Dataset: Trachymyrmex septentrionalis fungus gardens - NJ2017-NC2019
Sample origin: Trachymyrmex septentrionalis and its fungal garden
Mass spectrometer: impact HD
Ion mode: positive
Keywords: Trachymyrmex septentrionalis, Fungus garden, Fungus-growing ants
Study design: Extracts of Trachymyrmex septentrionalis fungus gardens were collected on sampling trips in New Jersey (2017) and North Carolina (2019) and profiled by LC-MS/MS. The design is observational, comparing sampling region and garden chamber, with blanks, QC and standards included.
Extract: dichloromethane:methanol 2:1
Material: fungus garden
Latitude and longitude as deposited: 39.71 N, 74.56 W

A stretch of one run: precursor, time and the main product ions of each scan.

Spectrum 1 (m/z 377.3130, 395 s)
157.0791 -> 100;
377.3131 -> 70;
159.0938 -> 59;
158.0828 -> 20;
142.0529 -> 18;
253.1781 -> 12;
83.0528 -> 12;
251.1696 -> 11;
145.0798 -> 10;
252.1751 -> 10;
107.0578 -> 10;
209.1156 -> 9;
197.1127 -> 9;
155.0625 -> 9;
211.1303 -> 9;
173.1122 -> 9;
149.1071 -> 8;
171.0965 -> 8;
109.0744 -> 7;
123.0902 -> 7;
160.0957 -> 6;
195.0953 -> 5;
131.0636 -> 5;
163.1284 -> 4;
199.1280 -> 4;
147.0947 -> 4;
93.0398 -> 4;
223.1321 -> 4

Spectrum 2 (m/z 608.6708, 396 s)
608.6705 -> 100;
296.3209 -> 20;
352.3857 -> 18;
547.2681 -> 8;
590.6604 -> 6;
353.3900 -> 6;
297.3225 -> 4;
591.6660 -> 4;
548.2727 -> 3;
300.3148 -> 2;
317.1997 -> 2;
606.6522 -> 2;
177.0336 -> 2;
356.3801 -> 2;
355.0617 -> 2;
338.3680 -> 1;
507.3654 -> 1;
324.3535 -> 1;
461.2289 -> 1

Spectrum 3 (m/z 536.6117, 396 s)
536.6105 -> 100;
282.3021 -> 2;
284.3215 -> 2;
296.3207 -> 2;
534.5946 -> 1;
297.3221 -> 1;
534.4127 -> 1;
256.2490 -> 1;
285.3217 -> 1;
520.5814 -> 1;
283.3042 -> 1;
324.3577 -> 1;
534.3041 -> 1;
533.4167 -> 1

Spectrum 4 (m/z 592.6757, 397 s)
592.6753 -> 100;
589.4403 -> 2;
355.0628 -> 2;
590.4491 -> 2;
590.4167 -> 1;
533.2556 -> 1;
291.1834 -> 1;
95.0584 -> 1;
572.4304 -> 1;
277.2004 -> 1;
590.6703 -> 1;
284.3181 -> 1;
340.3869 -> 1;
177.0347 -> 1;
338.3760 -> 1;
280.1115 -> 1;
137.0709 -> 1;
279.2124 -> 1;
123.0941 -> 1;
97.0707 -> 1;
109.0735 -> 1;
151.0879 -> 1;
284.9953 -> 1;
133.0757 -> 1;
317.1951 -> 1

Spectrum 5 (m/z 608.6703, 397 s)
608.6703 -> 100;
296.3206 -> 21;
352.3858 -> 20;
590.6597 -> 7;
547.2708 -> 7;
353.3891 -> 5;
297.3233 -> 5;
591.6625 -> 4;
317.1985 -> 3;
606.6526 -> 2;
300.3162 -> 2;
356.3799 -> 2;
548.2722 -> 2;
324.3521 -> 1;
338.3694 -> 1;
355.0602 -> 1

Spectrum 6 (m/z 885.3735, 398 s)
885.3724 -> 100;
441.3681 -> 61;
119.0594 -> 61;
767.2933 -> 56;
807.3232 -> 40;
689.2434 -> 29;
442.3718 -> 29;
768.2956 -> 27;
649.2113 -> 26;
808.3270 -> 20;
690.2475 -> 14;
575.2643 -> 12;
650.2157 -> 11;
729.2758 -> 9;
571.1645 -> 8;
377.0485 -> 8;
883.5952 -> 7;
91.0247 -> 7;
769.2990 -> 7;
495.1301 -> 7;
455.0967 -> 7;
809.3344 -> 7;
120.0632 -> 6;
443.3733 -> 5;
576.2632 -> 5;
691.2497 -> 4;
730.2834 -> 3;
611.1938 -> 3

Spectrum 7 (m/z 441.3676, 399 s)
441.3677 -> 100;
439.3517 -> 29;
287.2254 -> 14;
149.0735 -> 8;
135.0923 -> 6;
121.0747 -> 6;
233.1744 -> 5;
235.1538 -> 5;
177.1436 -> 5;
189.1451 -> 5;
191.1597 -> 4;
123.0911 -> 4;
149.1099 -> 4;
107.0583 -> 4;
109.0737 -> 4;
95.0560 -> 4;
423.3562 -> 4;
175.1278 -> 4;
137.1083 -> 3;
161.1104 -> 3;
288.2271 -> 3;
135.0565 -> 3;
385.3009 -> 3;
215.1630 -> 3;
133.0774 -> 3;
119.0593 -> 3;
173.1124 -> 2;
261.2078 -> 2

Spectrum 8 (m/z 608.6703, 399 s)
608.6700 -> 100;
296.3198 -> 19;
352.3860 -> 19;
590.6606 -> 6;
353.3887 -> 4;
297.3232 -> 4;
547.2688 -> 4;
591.6630 -> 3;
606.6537 -> 2;
300.3154 -> 2;
356.3808 -> 2;
317.1976 -> 2;
338.3695 -> 1;
548.2726 -> 1;
282.3016 -> 1

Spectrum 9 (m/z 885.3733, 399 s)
885.3717 -> 100;
119.0592 -> 68;
767.2906 -> 60;
807.3241 -> 45;
689.2446 -> 37;
768.2974 -> 31;
649.2122 -> 29;
441.3695 -> 20;
575.2650 -> 20;
808.3261 -> 20;
445.3248 -> 17;
650.2162 -> 15;
690.2460 -> 15;
442.3706 -> 12;
377.0487 -> 11;
571.1605 -> 10;
495.1313 -> 9;
883.5900 -> 9;
515.2394 -> 9;
455.0982 -> 8;
91.0239 -> 8;
729.2766 -> 7;
120.0633 -> 7;
576.2708 -> 6;
446.3279 -> 6;
769.2974 -> 6;
809.3317 -> 5;
691.2499 -> 5

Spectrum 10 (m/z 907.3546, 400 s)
907.3553 -> 100;
445.3233 -> 6;
85.0096 -> 4;
905.5953 -> 4;
905.6471 -> 4;
904.6073 -> 3;
903.6029 -> 3;
277.2011 -> 3;
446.3285 -> 2;
477.3505 -> 2;
576.2748 -> 2;
613.4816 -> 2;
575.2629 -> 2;
599.4987 -> 2;
823.6231 -> 2;
841.6367 -> 2;
441.3669 -> 2;
905.5323 -> 2;
263.2223 -> 2;
580.6384 -> 1;
757.5997 -> 1;
717.4571 -> 1;
758.6005 -> 1;
615.5004 -> 1;
279.2147 -> 1;
363.2089 -> 1;
891.6561 -> 1;
552.6003 -> 1

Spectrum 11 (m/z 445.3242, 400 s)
385.3006 -> 100;
445.3239 -> 93;
386.3046 -> 27;
387.3066 -> 4

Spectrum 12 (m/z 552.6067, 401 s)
552.6066 -> 100;
296.3200 -> 53;
297.3235 -> 12;
534.5959 -> 8;
550.6263 -> 6;
300.3154 -> 6;
535.5988 -> 3;
282.3034 -> 2

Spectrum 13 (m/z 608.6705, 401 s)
608.6703 -> 100;
296.3201 -> 20;
352.3855 -> 18;
590.6598 -> 6;
353.3888 -> 5;
297.3235 -> 4;
591.6649 -> 4;
547.2689 -> 2;
356.3810 -> 2;
606.6562 -> 2;
300.3154 -> 2;
324.3519 -> 1;
338.3695 -> 1;
282.3033 -> 1

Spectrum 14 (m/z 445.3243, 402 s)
385.3004 -> 100;
445.3239 -> 96;
386.3044 -> 27

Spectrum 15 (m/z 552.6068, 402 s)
552.6061 -> 100;
296.3199 -> 54;
297.3225 -> 12;
534.5952 -> 8;
550.6267 -> 6;
300.3149 -> 5;
535.5984 -> 4;
282.3031 -> 2

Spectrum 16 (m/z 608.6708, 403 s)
608.6704 -> 100;
296.3197 -> 20;
352.3857 -> 17;
590.6590 -> 7;
353.3893 -> 6;
297.3238 -> 4;
591.6631 -> 3;
300.3162 -> 2;
356.3797 -> 2;
606.6549 -> 2;
338.3704 -> 2;
324.3529 -> 1

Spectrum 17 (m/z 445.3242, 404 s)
445.3238 -> 100;
385.3006 -> 99;
386.3041 -> 26

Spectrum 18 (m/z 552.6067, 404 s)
552.6063 -> 100;
296.3200 -> 53;
297.3235 -> 12;
534.5956 -> 7;
300.3154 -> 7;
550.6268 -> 6;
535.5999 -> 4;
282.3036 -> 2

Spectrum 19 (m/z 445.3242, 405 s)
445.3237 -> 100;
385.3003 -> 97;
386.3031 -> 29;
387.3060 -> 5

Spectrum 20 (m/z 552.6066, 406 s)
552.6063 -> 100;
296.3198 -> 53;
297.3235 -> 12;
534.5958 -> 8;
550.6268 -> 7;
300.3154 -> 6;
535.5978 -> 4;
282.3034 -> 2

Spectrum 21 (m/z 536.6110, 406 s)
536.6111 -> 100;
495.2977 -> 20;
496.3005 -> 8;
361.1858 -> 3;
284.3198 -> 3;
362.1873 -> 3;
282.3033 -> 2;
296.3220 -> 2;
177.0326 -> 1;
534.5936 -> 1;
418.2535 -> 1;
417.2521 -> 1;
497.3069 -> 1;
283.3080 -> 1

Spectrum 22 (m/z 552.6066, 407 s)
552.6064 -> 100;
296.3202 -> 60;
297.3232 -> 13;
534.5957 -> 9;
300.3149 -> 7;
550.6260 -> 6;
535.6003 -> 4;
282.3035 -> 3

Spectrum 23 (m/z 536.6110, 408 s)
536.6110 -> 100;
495.2962 -> 17;
496.3007 -> 6;
282.3026 -> 3;
284.3191 -> 2;
296.3225 -> 2;
361.1835 -> 2;
362.1899 -> 1;
534.5966 -> 1;
497.3038 -> 1;
305.1202 -> 1;
418.2510 -> 1

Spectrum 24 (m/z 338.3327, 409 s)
83.0547 -> 100;
135.0931 -> 83;
97.0723 -> 83;
100.0473 -> 80;
121.0752 -> 76;
338.3329 -> 68;
95.0564 -> 67;
149.1102 -> 66;
107.0579 -> 62;
114.0645 -> 56;
111.0535 -> 54;
93.0400 -> 53;
109.0737 -> 50;
97.0366 -> 49;
125.0700 -> 42;
128.0810 -> 41;
69.0365 -> 41;
303.2920 -> 35;
81.0388 -> 32;
296.3213 -> 31;
111.0896 -> 30;
163.1252 -> 29;
142.0993 -> 29;
177.1434 -> 26;
139.0873 -> 26;
123.0906 -> 25;
153.1057 -> 25;
321.3039 -> 24

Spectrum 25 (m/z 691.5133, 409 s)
561.3755 -> 100;
691.5130 -> 43;
562.3784 -> 38;
689.4982 -> 22;
673.5015 -> 13;
559.3578 -> 11;
449.2828 -> 11;
563.3797 -> 8;
674.5058 -> 7;
377.2571 -> 7;
211.0408 -> 7;
549.3763 -> 7;
447.2665 -> 6;
319.2150 -> 6;
321.2291 -> 6;
519.3640 -> 5;
450.2851 -> 5;
138.0047 -> 5;
436.2759 -> 5;
223.1152 -> 4;
671.4894 -> 4

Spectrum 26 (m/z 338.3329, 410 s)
97.0723 -> 100;
135.0929 -> 76;
83.0550 -> 63;
121.0752 -> 63;
95.0562 -> 61;
107.0580 -> 58;
149.1097 -> 54;
338.3301 -> 51;
284.2831 -> 48;
100.0473 -> 44;
93.0401 -> 40;
109.0742 -> 39;
114.0646 -> 37;
321.3018 -> 32;
303.2928 -> 32;
125.0703 -> 30;
139.0882 -> 30;
111.0907 -> 29;
97.0354 -> 28;
128.0830 -> 28;
296.3191 -> 27;
111.0533 -> 27;
69.0363 -> 22;
163.1270 -> 21;
81.0388 -> 20;
86.0288 -> 17;
177.1424 -> 17;
153.1051 -> 17

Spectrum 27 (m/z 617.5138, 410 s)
617.5132 -> 100;
540.0042 -> 47;
615.4585 -> 21;
558.0167 -> 17;
477.9849 -> 16;
599.5020 -> 15;
319.2144 -> 14;
393.9639 -> 11;
505.4185 -> 11;
475.9900 -> 10;
455.9814 -> 10;
525.4636 -> 10;
519.4357 -> 7;
413.9715 -> 7;
600.5052 -> 7;
331.9422 -> 6;
415.9669 -> 6;
543.4717 -> 6;
526.4652 -> 5;
121.0751 -> 5;
506.4233 -> 4;
351.9504 -> 4;
519.4064 -> 4;
95.0567 -> 4;
109.0745 -> 4;
133.0766 -> 4;
413.3703 -> 4;
320.2171 -> 4

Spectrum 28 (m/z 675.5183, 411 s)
675.5182 -> 100;
673.5023 -> 31;
377.2593 -> 8;
321.2289 -> 6;
319.2137 -> 3;
375.2431 -> 3;
378.2639 -> 2;
322.2346 -> 2

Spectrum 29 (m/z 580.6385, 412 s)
580.6382 -> 100;
324.3529 -> 18;
296.3199 -> 17;
578.6588 -> 13;
268.2871 -> 7;
562.6265 -> 7;
352.3855 -> 7;
325.3564 -> 4;
297.3245 -> 4;
563.6291 -> 3;
328.3480 -> 2;
300.3155 -> 2;
353.3897 -> 2;
269.2908 -> 2;
272.2829 -> 1;
282.3016 -> 1;
310.3366 -> 1;
356.3796 -> 1

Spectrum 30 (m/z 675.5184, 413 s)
673.5029 -> 100;
675.5174 -> 75;
319.2137 -> 9;
377.2593 -> 5

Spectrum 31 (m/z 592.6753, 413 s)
592.6750 -> 100;
590.6590 -> 1;
423.3592 -> 1;
589.4393 -> 1;
282.3021 -> 1;
335.2073 -> 1;
576.6447 -> 1;
340.3835 -> 1;
590.4407 -> 1;
109.0732 -> 1;
279.2236 -> 1

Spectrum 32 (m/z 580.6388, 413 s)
580.6383 -> 100;
296.3198 -> 20;
324.3528 -> 19;
578.6581 -> 13;
268.2868 -> 8;
352.3855 -> 8;
562.6277 -> 8;
325.3563 -> 5;
297.3234 -> 4;
563.6324 -> 4;
300.3152 -> 2;
328.3475 -> 2;
353.3873 -> 2;
269.2900 -> 2;
356.3815 -> 1;
310.3353 -> 1;
272.2838 -> 1

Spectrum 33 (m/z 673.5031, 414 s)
673.5022 -> 100;
319.2144 -> 9;
671.4869 -> 6;
375.2440 -> 5;
377.2574 -> 3;
321.2294 -> 2;
320.2174 -> 2;
376.2461 -> 1;
670.4784 -> 1;
337.2627 -> 1

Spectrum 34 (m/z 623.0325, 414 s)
623.0312 -> 100;
540.0045 -> 87;
477.9860 -> 29;
558.0150 -> 27;
393.9643 -> 18;
475.9903 -> 18;
455.9832 -> 16;
331.9442 -> 11;
413.9703 -> 10;
541.0066 -> 9;
415.9672 -> 8;
351.9501 -> 6;
457.9811 -> 5;
289.9330 -> 5;
478.9810 -> 4;
395.9601 -> 4;
353.9469 -> 4

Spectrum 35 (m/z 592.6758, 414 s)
592.6750 -> 100;
423.3578 -> 1;
590.6581 -> 1;
284.3174 -> 1;
340.3833 -> 1;
282.3014 -> 1;
589.4323 -> 1;
352.3873 -> 1;
335.2147 -> 1;
590.4516 -> 1;
576.6426 -> 1

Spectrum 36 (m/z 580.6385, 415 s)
580.6382 -> 100;
296.3202 -> 20;
324.3524 -> 20;
578.6583 -> 13;
562.6269 -> 8;
268.2873 -> 8;
352.3864 -> 7;
325.3557 -> 5;
297.3231 -> 4;
563.6302 -> 4;
353.3896 -> 3;
328.3483 -> 2;
300.3145 -> 2;
269.2912 -> 2;
310.3360 -> 1;
282.3038 -> 1

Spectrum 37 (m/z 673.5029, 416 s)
673.5017 -> 100;
671.4871 -> 22;
319.2145 -> 12;
375.2436 -> 7;
320.2175 -> 2;
377.2609 -> 2;
376.2472 -> 1;
321.2265 -> 1;
337.2642 -> 1

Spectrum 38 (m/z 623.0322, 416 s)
623.0317 -> 100;
540.0037 -> 91;
477.9849 -> 32;
558.0158 -> 27;
475.9892 -> 19;
393.9636 -> 18;
455.9814 -> 16;
413.9702 -> 13;
415.9666 -> 12;
331.9441 -> 10;
541.0061 -> 9;
351.9522 -> 7;
289.9305 -> 5;
353.9468 -> 5;
457.9753 -> 5;
291.9268 -> 4;
373.9561 -> 4;
290.9144 -> 4;
287.9353 -> 4

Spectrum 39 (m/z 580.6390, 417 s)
580.6381 -> 100;
324.3528 -> 17;
296.3199 -> 16;
578.6596 -> 13;
268.2870 -> 7;
562.6265 -> 7;
352.3861 -> 7;
325.3553 -> 4;
297.3237 -> 4;
563.6315 -> 3;
353.3891 -> 2;
300.3164 -> 2;
328.3476 -> 2;
269.2908 -> 2;
282.3028 -> 1;
310.3372 -> 1;
356.3817 -> 1

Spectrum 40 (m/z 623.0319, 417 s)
623.0318 -> 100;
540.0042 -> 84;
477.9861 -> 32;
558.0164 -> 24;
393.9640 -> 19;
475.9901 -> 19;
455.9828 -> 15;
413.9709 -> 12;
415.9676 -> 12;
541.0055 -> 8;
331.9440 -> 8;
351.9512 -> 7;
289.9318 -> 7;
457.9776 -> 5;
353.9477 -> 4;
269.9244 -> 4;
478.9826 -> 4

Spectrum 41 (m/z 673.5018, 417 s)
671.4868 -> 100;
673.5019 -> 96;
319.2144 -> 20;
375.2437 -> 13;
320.2150 -> 5

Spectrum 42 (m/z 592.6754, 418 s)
592.6750 -> 100;
590.6611 -> 1;
589.4410 -> 1;
340.3833 -> 1;
284.3200 -> 1;
282.3021 -> 1;
335.2142 -> 1

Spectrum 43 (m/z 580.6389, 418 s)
580.6391 -> 100;
296.3204 -> 17;
324.3528 -> 17;
578.6597 -> 12;
562.6282 -> 8;
268.2874 -> 7;
352.3855 -> 6;
297.3235 -> 4;
325.3571 -> 4;
563.6301 -> 3;
300.3144 -> 2;
353.3905 -> 2;
269.2904 -> 2;
328.3485 -> 2;
272.2830 -> 1;
564.6326 -> 1

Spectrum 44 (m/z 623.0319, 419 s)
623.0313 -> 100;
540.0040 -> 78;
477.9855 -> 30;
558.0155 -> 28;
393.9627 -> 18;
475.9893 -> 18;
455.9831 -> 15;
413.9715 -> 13;
415.9669 -> 10;
331.9439 -> 9;
541.0043 -> 8;
351.9517 -> 7;
289.9308 -> 5;
457.9793 -> 4;
125.9656 -> 4;
559.0203 -> 4;
291.9261 -> 4

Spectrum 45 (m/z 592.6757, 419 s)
592.6752 -> 100;
590.6611 -> 1;
340.3861 -> 1;
352.3817 -> 1;
284.3182 -> 1;
589.4398 -> 1;
282.3003 -> 1;
576.6393 -> 1;
338.3714 -> 1

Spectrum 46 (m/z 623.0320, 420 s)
623.0311 -> 100;
540.0036 -> 82;
477.9854 -> 32;
558.0151 -> 29;
393.9642 -> 18;
455.9834 -> 17;
475.9916 -> 17;
413.9697 -> 12;
415.9669 -> 11;
331.9446 -> 10;
541.0055 -> 9;
351.9507 -> 6;
457.9768 -> 5;
289.9320 -> 5;
478.9848 -> 4;
353.9480 -> 4;
333.9398 -> 4;
290.9143 -> 4;
291.9271 -> 4

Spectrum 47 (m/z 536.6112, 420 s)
536.6110 -> 100;
284.3195 -> 3;
282.3025 -> 2;
296.3193 -> 2;
534.5956 -> 1;
285.3244 -> 1;
520.5780 -> 1;
469.3658 -> 1;
533.4651 -> 1;
311.2865 -> 1;
283.3048 -> 1;
297.3256 -> 1

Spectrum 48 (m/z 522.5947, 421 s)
522.5954 -> 100;
268.2877 -> 8;
296.3202 -> 7;
270.3047 -> 2;
506.5656 -> 2;
297.3241 -> 2;
269.2892 -> 1;
300.3171 -> 1;
85.0709 -> 1;
177.0350 -> 1;
282.3032 -> 1;
272.2816 -> 1;
483.3549 -> 1;
254.2709 -> 1

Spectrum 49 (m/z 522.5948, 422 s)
522.5946 -> 100;
268.2872 -> 6;
296.3194 -> 6;
270.3017 -> 2;
506.5584 -> 2;
297.3244 -> 2;
269.2894 -> 1;
177.0348 -> 1;
507.5699 -> 1;
272.2783 -> 1;
254.2738 -> 1

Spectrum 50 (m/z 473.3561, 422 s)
473.3553 -> 100;
413.3327 -> 78;
414.3382 -> 20;
471.3669 -> 6;
470.3637 -> 4;
415.3444 -> 4

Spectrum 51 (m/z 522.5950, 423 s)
522.5948 -> 100;
296.3201 -> 6;
268.2868 -> 6;
506.5633 -> 2;
270.3019 -> 2;
269.2907 -> 1;
300.3150 -> 1;
297.3219 -> 1;
272.2817 -> 1;
507.5674 -> 1;
83.0553 -> 1
